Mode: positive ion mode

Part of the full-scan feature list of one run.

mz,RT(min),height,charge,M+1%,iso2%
652.661,15.75,1.6e2,-,-,-
670.612,15.75,1.5e2,-,-,-
448.392,15.75,1.4e2,-,-,-
512.409,15.75,1.3e2,-,-,-
501.418,15.75,1.2e2,-,-,-
698.637,15.75,1.1e2,-,-,-
663.650,15.75,1.0e2,-,-,-
645.622,15.75,1.0e2,-,-,-
675.660,15.75,9.3e1,-,-,-
570.599,15.75,8.3e1,-,-,-
712.655,15.75,7.8e1,-,-,-
270.285,15.75,4.5e1,-,-,-
692.697,15.75,1.0e2,-,-,-
597.519,15.75,9.4e1,-,-,-
726.664,15.75,6.7e1,-,-,-
920.712,15.75,6.5e1,1,76,-
398.370,15.75,5.3e1,-,-,-
404.323,15.75,3.7e1,-,-,-
421.355,15.76,1.5e2,-,-,-
486.405,15.76,1.1e2,-,-,-
702.546,15.76,1.1e2,-,-,-
700.660,15.76,1.0e2,-,-,-
338.347,15.76,9.9e1,-,-,-
420.358,15.76,9.0e1,-,-,-
428.421,15.76,8.2e1,-,-,-
407.337,15.76,7.7e1,-,-,-
669.603,15.76,7.5e1,-,-,-
357.261,15.76,6.9e1,-,-,-
327.275,15.76,3.7e1,-,-,-
673.513,15.76,3.6e1,-,-,-
451.399,15.77,1.6e2,-,-,-
585.508,15.77,1.4e2,-,-,-
485.387,15.77,1.3e2,-,-,-
615.569,15.77,1.2e2,-,-,-
556.580,15.77,1.0e2,-,-,-
472.488,15.77,8.4e1,-,-,-
529.444,15.78,1.8e2,-,-,-
585.519,15.78,1.7e2,-,-,-
610.518,15.78,1.1e2,-,-,-
442.435,15.78,1.0e2,-,-,-
472.387,15.78,8.4e1,-,-,-
457.348,15.78,7.2e1,-,-,-
383.354,15.78,6.8e1,-,-,-
674.652,15.79,1.7e2,-,-,-
672.628,15.79,1.4e2,-,-,-
411.373,15.79,1.2e2,-,-,-
486.503,15.79,9.6e1,-,-,-
746.567,15.79,9.3e1,-,-,-
354.294,15.79,8.1e1,-,-,-
393.225,15.79,7.2e1,-,-,-
458.471,15.79,6.6e1,-,-,-
375.276,15.79,6.0e1,-,-,-
653.675,15.79,5.7e1,-,-,-
689.543,15.79,5.3e1,-,-,-
350.286,15.79,4.5e1,-,-,-
502.439,15.80,1.9e2,-,-,-
527.538,15.80,1.7e2,-,-,-
436.389,15.80,1.7e2,-,-,-
690.675,15.80,1.4e2,-,-,-
410.931,15.80,1.2e2,-,-,-
500.516,15.80,1.0e2,-,-,-
638.556,15.80,9.4e1,-,-,-
380.323,15.80,9.1e1,-,-,-
680.694,15.80,8.1e1,-,-,-
354.301,15.80,7.4e1,-,-,-
354.199,15.80,5.6e1,-,-,-
418.344,15.80,5.4e1,-,-,-
341.933,15.80,4.1e1,-,-,-
245.886,15.80,3.8e1,-,-,-
717.563,15.80,3.6e1,-,-,-
451.396,15.81,1.7e2,-,-,-
654.592,15.81,1.3e2,-,-,-
599.515,15.81,1.3e2,-,-,-
668.608,15.81,1.3e2,-,-,-
629.566,15.81,1.2e2,-,-,-
645.610,15.81,1.1e2,-,-,-
499.406,15.81,1.1e2,-,-,-
401.292,15.81,1.1e2,-,-,-
363.280,15.81,9.5e1,-,-,-
665.670,15.81,9.1e1,-,-,-
444.362,15.81,7.3e1,-,-,-
339.274,15.81,5.8e1,-,-,-
529.563,15.81,4.7e1,-,-,-
788.603,15.81,4.4e1,-,-,-
601.542,15.81,1.9e2,-,-,-
491.437,15.81,1.8e2,-,-,-
489.412,15.81,1.7e2,-,-,-
672.639,15.81,1.5e2,-,-,-
443.344,15.81,9.9e1,-,-,-
397.350,15.81,9.2e1,-,-,-
412.388,15.81,9.0e1,-,-,-
471.367,15.81,8.8e1,-,-,-
612.647,15.81,8.5e1,-,-,-
685.632,15.81,8.2e1,-,-,-
710.649,15.81,7.8e1,-,-,-
689.667,15.81,7.7e1,-,-,-
458.367,15.81,6.8e1,-,-,-
704.539,15.81,5.2e1,-,-,-
501.526,15.81,3.8e1,-,-,-
408.932,15.82,1.9e2,1,28,-
406.936,15.82,1.5e2,-,-,-
658.514,15.82,1.4e2,-,-,-
652.673,15.82,1.3e2,-,-,-
434.372,15.82,1.1e2,-,-,-
582.486,15.82,1.0e2,-,-,-
665.684,15.82,7.4e1,-,-,-
678.260,15.82,5.3e1,-,-,-
442.335,15.82,3.6e1,-,-,-
557.480,15.83,1.7e2,-,-,-
635.625,15.83,1.6e2,-,-,-
571.483,15.83,1.6e2,-,-,-
349.289,15.83,7.5e1,-,-,-
653.551,15.83,6.8e1,-,-,-
687.534,15.83,4.6e1,-,-,-
453.414,15.84,1.6e2,-,-,-
500.424,15.84,1.3e2,-,-,-
514.434,15.84,1.2e2,-,-,-
556.582,15.84,1.0e2,-,-,-
641.561,15.84,9.8e1,-,-,-
420.356,15.84,9.5e1,-,-,-
673.640,15.84,7.7e1,-,-,-
730.566,15.84,6.5e1,-,-,-
747.567,15.84,5.2e1,-,-,-
732.726,15.84,4.4e1,-,-,-
270.282,15.84,3.6e1,-,-,-
467.434,15.85,1.8e2,-,-,-
503.435,15.85,1.7e2,-,-,-
599.531,15.85,1.5e2,-,-,-
141.965,15.85,1.2e2,-,-,-
455.432,15.85,1.1e2,-,-,-
486.402,15.85,1.1e2,-,-,-
338.345,15.85,9.4e1,-,-,-
746.576,15.85,8.7e1,-,-,-
696.645,15.85,8.1e1,-,-,-
339.278,15.85,5.9e1,-,-,-
313.242,15.85,5.6e1,-,-,-
400.391,15.85,5.5e1,-,-,-
705.532,15.85,5.4e1,-,-,-
368.323,15.85,5.3e1,-,-,-
387.280,15.85,5.2e1,-,-,-
378.318,15.85,4.9e1,-,-,-
658.619,15.86,1.9e2,-,-,-
462.409,15.86,1.8e2,-,-,-
489.417,15.86,1.8e2,-,-,-
637.646,15.86,1.5e2,-,-,-
442.440,15.86,1.1e2,-,-,-
597.622,15.86,9.8e1,-,-,-
659.522,15.86,7.7e1,-,-,-
687.661,15.86,6.3e1,-,-,-
691.691,15.86,6.1e1,-,-,-
381.332,15.86,5.2e1,-,-,-
545.484,15.86,1.9e2,-,-,-
433.355,15.86,1.3e2,-,-,-
363.272,15.86,1.2e2,-,-,-
514.536,15.86,1.2e2,1,38,-
351.277,15.86,7.0e1,-,-,-
384.362,15.86,6.8e1,-,-,-
406.348,15.86,6.7e1,-,-,-
414.408,15.86,6.1e1,-,-,-
378.304,15.86,5.1e1,-,-,-
517.454,15.87,1.8e2,-,-,-
684.609,15.87,1.4e2,-,-,-
643.591,15.87,1.2e2,-,-,-
679.685,15.87,6.9e1,-,-,-
291.254,15.87,5.3e1,-,-,-
760.587,15.87,4.3e1,-,-,-
158.972,15.87,3.6e1,-,-,-
744.735,15.87,3.5e1,-,-,-
488.422,15.88,1.8e2,-,-,-
571.493,15.88,1.7e2,-,-,-
542.566,15.88,1.4e2,-,-,-
670.618,15.88,1.3e2,-,-,-
394.345,15.88,7.9e1,-,-,-
382.349,15.88,5.0e1,-,-,-
609.604,15.89,1.7e2,-,-,-
528.549,15.89,1.4e2,-,-,-
652.669,15.89,1.4e2,-,-,-
631.600,15.89,1.3e2,-,-,-
712.643,15.89,1.0e2,-,-,-
716.689,15.89,8.6e1,-,-,-
431.343,15.89,7.5e1,-,-,-
394.354,15.89,7.3e1,-,-,-
701.675,15.89,6.4e1,-,-,-
417.327,15.89,6.1e1,-,-,-
738.671,15.89,5.3e1,-,-,-
744.584,15.89,5.2e1,-,-,-
467.340,15.89,4.5e1,-,-,-
463.403,15.90,1.8e2,-,-,-
672.631,15.90,1.6e2,-,-,-
623.628,15.90,1.6e2,-,-,-
501.422,15.90,1.4e2,-,-,-
702.544,15.90,1.4e2,-,-,-
411.366,15.90,1.3e2,-,-,-
421.360,15.90,1.2e2,-,-,-
556.578,15.90,1.2e2,-,-,-
682.614,15.90,1.2e2,-,-,-
415.307,15.90,7.5e1,-,-,-
354.296,15.90,7.3e1,-,-,-
351.273,15.90,6.9e1,-,-,-
706.718,15.90,6.9e1,-,-,-
284.921,15.90,5.8e1,-,-,-
483.368,15.90,5.7e1,-,-,-
494.816,15.90,3.9e1,-,-,-
410.363,15.91,1.7e2,-,-,-
513.518,15.91,1.6e2,-,-,-
449.381,15.91,1.5e2,-,-,-
663.662,15.91,1.1e2,-,-,-
408.368,15.91,9.3e1,-,-,-
702.685,15.91,8.9e1,-,-,-
639.542,15.91,6.9e1,-,-,-
405.334,15.91,6.7e1,-,-,-
720.732,15.91,4.1e1,-,-,-
477.419,15.91,1.9e2,-,-,-
437.380,15.91,1.7e2,-,-,-
473.381,15.91,1.5e2,-,-,-
698.628,15.91,1.3e2,-,-,-
541.446,15.91,1.0e2,-,-,-
472.379,15.91,8.4e1,-,-,-
653.669,15.91,7.6e1,-,-,-
598.628,15.91,7.6e1,-,-,-
455.349,15.91,7.6e1,-,-,-
395.351,15.91,6.6e1,-,-,-
389.292,15.91,6.2e1,-,-,-
398.372,15.91,6.1e1,-,-,-
352.304,15.91,5.7e1,-,-,-
693.708,15.91,4.3e1,-,-,-
619.593,15.92,1.9e2,-,-,-
477.423,15.92,1.7e2,-,-,-
489.412,15.92,1.6e2,-,-,-
554.445,15.92,1.1e2,-,-,-
583.501,15.92,1.1e2,-,-,-
440.431,15.92,1.0e2,-,-,-
597.607,15.92,1.0e2,-,-,-
659.628,15.92,1.0e2,-,-,-
393.323,15.92,7.8e1,-,-,-
720.706,15.92,7.2e1,-,-,-
367.304,15.92,6.8e1,-,-,-
511.396,15.92,6.3e1,-,-,-
141.992,15.92,6.2e1,-,-,-
688.523,15.92,4.4e1,-,-,-
460.388,15.93,1.2e2,-,-,-
540.442,15.93,1.0e2,-,-,-
641.576,15.93,9.7e1,-,-,-
457.355,15.93,9.3e1,-,-,-
383.336,15.93,7.2e1,-,-,-
686.550,15.93,6.7e1,-,-,-
113.019,15.93,5.5e1,-,-,-
402.300,15.93,4.9e1,-,-,-
416.324,15.93,4.7e1,-,-,-
864.659,15.93,3.8e1,-,-,-
629.578,15.94,1.2e2,-,-,-
408.928,15.94,5.2e1,-,-,-
102.095,15.94,4.7e1,-,-,-
470.470,15.95,1.8e2,-,-,-
409.359,15.95,1.1e2,-,-,-
497.385,15.95,5.8e1,-,-,-
703.683,15.95,5.4e1,-,-,-
329.293,15.95,3.8e1,-,-,-
730.562,15.95,3.7e1,-,-,-
640.583,15.96,1.5e2,-,-,-
422.375,15.96,1.3e2,-,-,-
645.615,15.96,1.1e2,-,-,-
658.507,15.96,1.1e2,-,-,-
597.512,15.96,1.0e2,-,-,-
472.485,15.96,8.9e1,-,-,-
525.402,15.96,7.7e1,-,-,-
733.576,15.96,5.1e1,-,-,-
626.667,15.96,5.1e1,-,-,-
585.508,15.97,1.6e2,-,-,-
354.302,15.97,8.3e1,-,-,-
352.310,15.97,8.2e1,-,-,-
368.318,15.97,5.5e1,-,-,-
934.714,15.97,5.0e1,-,-,-
430.438,15.97,3.7e1,-,-,-
670.607,15.97,1.7e2,-,-,-
545.486,15.97,1.6e2,-,-,-
637.636,15.97,1.4e2,-,-,-
641.565,15.97,1.2e2,-,-,-
399.291,15.97,7.9e1,-,-,-
341.286,15.97,6.3e1,-,-,-
680.579,15.97,6.0e1,-,-,-
451.401,15.98,1.8e2,-,-,-
543.466,15.98,1.7e2,-,-,-
435.370,15.98,1.7e2,-,-,-
657.586,15.98,1.3e2,-,-,-
694.658,15.98,1.1e2,-,-,-
666.687,15.98,1.1e2,-,-,-
442.432,15.98,9.7e1,-,-,-
570.600,15.98,8.8e1,-,-,-
413.386,15.98,7.6e1,-,-,-
685.643,15.98,5.6e1,-,-,-
529.438,15.99,1.9e2,-,-,-
410.361,15.99,1.8e2,-,-,-
629.572,15.99,1.2e2,-,-,-
651.660,15.99,1.2e2,-,-,-
365.292,15.99,9.9e1,-,-,-
611.516,15.99,9.5e1,-,-,-
554.447,15.99,8.4e1,-,-,-
412.382,15.99,8.2e1,-,-,-
666.592,15.99,8.1e1,-,-,-
223.993,15.99,5.7e1,-,-,-
399.375,15.99,5.5e1,-,-,-
470.363,15.99,5.1e1,-,-,-
754.671,15.99,4.6e1,-,-,-
834.623,15.99,4.3e1,-,-,-
658.512,16.00,1.3e2,-,-,-
597.491,16.00,9.2e1,-,-,-
623.286,16.00,6.5e1,-,-,-
675.521,16.00,5.1e1,-,-,-
617.578,16.01,1.8e2,-,-,-
626.560,16.01,1.7e2,-,-,-
684.607,16.01,1.6e2,-,-,-
654.592,16.01,1.5e2,-,-,-
473.381,16.01,1.4e2,-,-,-
682.615,16.01,1.0e2,-,-,-
442.439,16.01,8.3e1,-,-,-
625.534,16.01,8.0e1,-,-,-
371.301,16.01,7.1e1,-,-,-
405.326,16.01,6.0e1,-,-,-
351.274,16.01,5.9e1,-,-,-
456.357,16.01,4.6e1,-,-,-
430.339,16.01,4.5e1,-,-,-
685.534,16.02,1.8e2,-,-,-
658.627,16.02,1.8e2,-,-,-
462.407,16.02,1.6e2,-,-,-
408.362,16.02,9.9e1,-,-,-
428.421,16.02,8.3e1,-,-,-
691.688,16.02,7.4e1,-,-,-
624.537,16.02,1.0e2,-,-,-
486.505,16.02,9.4e1,-,-,-
541.441,16.02,9.3e1,-,-,-
696.637,16.02,9.1e1,-,-,-
704.694,16.02,9.1e1,-,-,-
440.431,16.02,9.1e1,-,-,-
407.340,16.02,7.6e1,-,-,-
149.029,16.02,7.5e1,-,-,-
718.714,16.02,6.9e1,-,-,-
413.289,16.02,6.2e1,-,-,-
716.553,16.02,5.5e1,-,-,-
790.596,16.02,5.4e1,-,-,-
543.575,16.02,5.2e1,-,-,-
284.920,16.02,5.2e1,-,-,-
336.295,16.02,4.8e1,-,-,-
465.418,16.03,1.9e2,-,-,-
571.487,16.03,1.8e2,-,-,-
437.384,16.03,1.7e2,-,-,-
573.521,16.03,1.6e2,-,-,-
700.665,16.03,1.2e2,-,-,-
434.377,16.03,1.1e2,-,-,-
353.293,16.03,1.1e2,-,-,-
596.500,16.03,1.0e2,-,-,-
697.596,16.03,7.2e1,-,-,-
689.676,16.03,7.2e1,-,-,-
432.361,16.03,7.1e1,-,-,-
681.586,16.03,6.8e1,-,-,-
384.355,16.03,5.8e1,-,-,-
369.325,16.03,5.5e1,-,-,-
273.173,16.03,5.0e1,-,-,-
414.400,16.03,4.9e1,-,-,-
791.580,16.03,4.3e1,-,-,-
674.653,16.04,1.9e2,1,48,-
463.400,16.04,1.9e2,-,-,-
613.535,16.04,1.7e2,-,-,-
483.476,16.04,1.4e2,-,-,-
599.524,16.04,1.4e2,-,-,-
515.435,16.04,1.2e2,-,-,-
655.581,16.04,1.1e2,-,-,-
335.279,16.04,1.0e2,-,-,-
569.476,16.04,9.8e1,-,-,-
412.387,16.04,8.5e1,-,-,-
921.714,16.04,8.3e1,1,59,-
472.492,16.04,6.6e1,-,-,-
141.992,16.04,5.5e1,-,-,-
645.500,16.04,5.1e1,-,-,-
557.471,16.05,1.8e2,-,-,-
448.391,16.05,1.6e2,-,-,-
485.390,16.05,1.6e2,-,-,-
498.400,16.05,1.6e2,-,-,-
501.414,16.05,1.4e2,-,-,-
637.647,16.05,1.3e2,-,-,-
474.406,16.05,1.3e2,-,-,-
409.356,16.05,9.6e1,-,-,-
471.373,16.05,9.2e1,-,-,-
389.294,16.05,7.3e1,-,-,-
724.676,16.05,6.3e1,-,-,-
402.297,16.05,5.0e1,-,-,-
426.397,16.06,1.9e2,-,-,-
517.446,16.06,1.5e2,-,-,-
623.629,16.06,1.4e2,-,-,-
182.975,16.06,1.2e2,-,-,-
427.396,16.06,9.9e1,-,-,-
378.314,16.06,5.4e1,-,-,-
557.582,16.06,4.3e1,-,-,-
730.726,16.06,4.1e1,-,-,-
408.935,16.06,3.6e1,-,-,-
470.467,16.07,1.9e2,-,-,-
426.404,16.07,1.9e2,-,-,-
584.509,16.07,1.9e2,-,-,-
503.430,16.07,1.8e2,-,-,-
423.364,16.07,1.7e2,-,-,-
